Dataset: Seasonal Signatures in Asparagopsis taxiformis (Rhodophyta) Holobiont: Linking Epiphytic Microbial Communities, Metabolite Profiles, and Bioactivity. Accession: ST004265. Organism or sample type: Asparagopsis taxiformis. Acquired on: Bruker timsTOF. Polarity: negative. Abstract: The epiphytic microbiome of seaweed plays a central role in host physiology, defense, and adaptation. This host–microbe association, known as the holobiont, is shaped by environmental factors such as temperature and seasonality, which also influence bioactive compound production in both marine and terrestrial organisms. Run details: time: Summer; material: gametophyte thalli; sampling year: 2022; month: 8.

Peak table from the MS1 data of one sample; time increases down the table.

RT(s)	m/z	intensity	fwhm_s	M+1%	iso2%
415	672.2418	1.8e3	4	-	-
415	258.8443	1.4e3	8	-	-
415	144.9649	1.4e3	39	-	-
416	491.1680	3.8e3	5	-	-
416	207.0415	3.4e3	7	-	-
416	330.9576	1.5e3	5	-	-
417	332.9554	1.8e3	4	-	-
419	554.1794	2.6e3	4	-	-
419	621.0391	2.4e3	5	-	-
419	619.0396	2.0e3	6	-	-
420	515.7822	1.6e3	9	-	-
422	863.2008	2.1e3	5	-	-
423	515.0857	2.1e3	8	-	-
424	513.0887	2.1e3	7	-	-
425	353.2010	3.2e3	7	-	-
425	628.2515	3.1e3	9	-	-
425	423.6598	2.2e3	7	-	-
426	274.1817	1.6e3	8	-	-
429	195.1391	2.8e3	8	-	-
429	255.1241	2.6e3	6	-	-
429	297.2440	1.8e3	18	-	-
429	580.9789	1.5e3	7	-	-
429	443.1424	1.3e3	8	-	-
430	515.0317	2.6e3	4	-	-
430	751.3198	1.6e3	5	-	-
430	407.1463	1.6e3	6	-	-
431	607.0074	3.8e3	7	-	-
431	653.0127	2.7e3	5	-	-
431	589.0698	2.0e3	6	-	-
432	210.8879	1.2e3	7	-	-
433	421.2266	3.7e3	5	-	-
433	480.2823	2.2e3	5	-	-
433	221.1548	1.4e3	12	-	-
433	196.0616	1.3e3	9	-	-
434	312.8563	3.9e3	7	-	-
434	214.9904	3.7e3	8	-	-
434	235.1344	1.9e3	5	-	-
434	193.0385	1.7e3	6	-	-
435	212.9923	3.4e3	8	-	-
435	319.2314	1.9e3	10	-	-
436	457.0808	2.0e3	5	-	-
436	455.0818	1.6e3	5	-	-
436	166.8979	1.3e3	10	-	-
437	136.8778	1.2e3	10	-	-
438	491.2671	3.8e3	5	-	-
441	355.1302	1.9e3	4	-	-
442	241.8648	2.1e3	4	-	-
442	299.2596	1.7e3	8	-	-
445	193.0385	1.7e3	7	-	-
446	337.0308	3.3e3	4	-	-
446	638.1013	3.0e3	4	-	-
447	260.9785	1.9e3	11	-	-
448	653.3014	2.5e3	4	-	-
448	154.0632	1.4e3	7	-	-
449	337.2054	3.6e3	4	-	-
449	658.9803	1.4e3	9	-	-
449	764.9212	1.1e3	7	-	-
450	145.0506	2.8e3	8	-	-
450	660.9800	1.4e3	12	-	-
451	457.7414	3.2e3	22	-	-
451	443.1420	1.4e3	12	-	-
452	246.9263	2.7e3	4	-	-
452	221.1548	2.3e3	17	-	-
453	347.0152	2.2e3	4	-	-
453	345.2283	1.9e3	14	-	-
454	623.0100	1.1e3	7	-	-
455	550.1832	3.0e3	4	-	-
455	613.8830	1.7e3	4	-	-
455	267.2331	1.5e3	5	-	-
455	332.7270	1.4e3	15	-	-
456	138.8752	1.8e3	102	-	-
456	375.2938	1.3e3	6	-	-
457	433.3320	1.9e3	4	-	-
457	256.2361	1.7e3	4	-	-
458	483.0306	1.5e3	4	-	-
460	313.2389	3.0e3	9	-	-
460	134.8948	1.4e3	35	-	-
461	476.3420	2.7e3	6	-	-
463	670.9943	1.3e3	22	-	-
464	321.2111	3.3e3	4	-	-
464	543.8134	1.7e3	8	-	-
465	363.0464	1.5e3	21	-	-
466	326.8714	1.8e3	7	-	-
467	471.7566	1.9e3	14	-	-
467	436.7545	1.7e3	7	-	-
467	145.0505	1.5e3	5	-	-
467	251.2021	1.3e3	7	-	-
468	136.8777	1.4e3	38	-	-
469	263.1652	3.2e3	5	-	-
470	768.8730	1.4e3	14	-	-
471	207.1393	2.9e3	6	-	-
471	280.8285	2.5e3	13	-	-
471	447.3476	2.0e3	5	-	-
473	166.8978	1.5e3	47	-	-
474	461.3638	2.5e3	6	-	-
476	210.8877	1.6e3	29	-	-
478	824.8824	1.1e3	16	-	-
479	301.2176	1.6e3	6	-	-
481	557.8296	2.4e3	7	-	-
481	101.0973	1.9e3	13	-	-
481	742.9607	1.8e3	7	-	-
481	699.0034	1.7e3	15	-	-
481	802.9780	1.6e3	13	-	-
481	750.9225	1.3e3	8	-	-
483	244.7877	2.7e3	111	-	-
483	766.9373	2.5e3	14	-	-
483	625.0269	2.4e3	7	-	-
483	286.7401	2.0e3	129	-	-
483	443.1421	2.0e3	51	-	-
483	208.9083	2.0e3	74	-	-
483	239.1288	2.0e3	7	-	-
483	115.0039	1.9e3	15	-	-
483	792.9551	1.7e3	16	-	-
483	744.9590	1.6e3	19	-	-
483	790.9619	1.6e3	15	-	-
483	236.1058	1.6e3	19	-	-
483	718.9871	1.5e3	10	-	-
483	768.9345	1.5e3	12	-	-
483	842.9108	1.2e3	9	-	-
484	419.1512	3.0e3	9	-	-
484	391.3110	2.5e3	6	-	-
484	114.9344	2.2e3	13	-	-
484	386.8752	2.2e3	8	-	-
484	780.9332	2.0e3	41	-	-
484	489.1877	1.8e3	12	-	-
484	405.2870	1.6e3	10	-	-
484	808.9338	1.6e3	10	-	-
484	680.9958	1.5e3	7	-	-
484	720.9833	1.5e3	16	-	-
484	749.0011	1.5e3	11	-	-
484	699.0475	1.4e3	7	-	-
484	806.9387	1.4e3	13	-	-
484	655.0349	1.3e3	9	-	-
484	690.9886	1.3e3	7	-	-
484	826.9585	1.3e3	7	-	-
484	669.0380	1.1e3	6	-	-
486	701.5937	3.0e3	8	-	-
486	485.7722	2.7e3	16	-	-
486	277.2177	2.7e3	6	-	-
486	487.1898	1.8e3	9	-	-
486	778.9325	1.8e3	51	-	-
486	645.0066	1.8e3	8	-	-
486	383.1755	1.7e3	11	-	-
486	846.9025	1.7e3	32	-	-
486	762.9414	1.6e3	22	-	-
486	172.8430	1.5e3	26	-	-
486	685.0455	1.4e3	8	-	-
486	228.8330	1.4e3	10	-	-
486	806.9755	1.3e3	11	-	-
486	838.9567	1.2e3	9	-	-
488	671.0573	2.7e3	6	-	-
488	213.1499	2.2e3	5	-	-
488	794.9488	2.0e3	16	-	-
488	764.9346	1.9e3	16	-	-
488	214.8352	1.7e3	127	-	-
488	742.9560	1.6e3	28	-	-
488	726.9751	1.5e3	8	-	-
488	687.5791	1.4e3	9	-	-
488	734.9305	1.4e3	9	-	-
488	696.9771	1.4e3	7	-	-
488	609.0300	1.4e3	6	-	-
489	657.0429	2.7e3	13	-	-
489	283.2639	2.2e3	9	-	-
489	698.9769	1.8e3	7	-	-
489	507.3693	1.5e3	5	-	-
490	700.9753	1.9e3	11	-	-
490	729.0576	1.2e3	13	-	-
491	477.1143	2.8e3	16	-	-
491	451.2063	1.7e3	12	-	-
493	339.2909	2.8e3	6	-	-
495	770.8879	2.1e3	17	-	-
495	772.8859	1.6e3	6	-	-
495	800.9144	1.2e3	9	-	-
498	433.3689	4.1e3	5	-	-
499	810.9291	2.2e3	50	-	-
499	700.9887	1.3e3	5	-	-
501	702.9938	1.7e3	25	-	-
501	571.8456	1.5e3	9	-	-
502	499.1954	2.0e3	6	-	-
502	114.9342	1.4e3	61	-	-
502	764.9412	1.4e3	18	-	-
503	367.2137	1.7e3	6	-	-
504	127.0401	3.6e3	30	-	-
504	145.0510	3.2e3	9	-	-
504	467.3748	2.0e3	4	-	-
504	535.1715	2.0e3	5	-	-
504	411.3479	1.9e3	6	-	-
504	842.9090	1.3e3	8	-	-
504	730.9930	1.1e3	10	-	-
505	499.7881	2.1e3	17	-	-
506	353.2339	2.9e3	15	-	-
506	660.9943	1.8e3	10	-	-
506	180.8273	1.4e3	16	-	-
508	311.2958	3.7e3	4	-	-
508	184.8638	2.5e3	139	-	-
508	812.9217	1.4e3	24	-	-
509	345.2577	3.5e3	5	-	-
509	856.9314	1.5e3	28	-	-
509	114.9342	1.4e3	61	-	-
509	259.1920	1.4e3	6	-	-
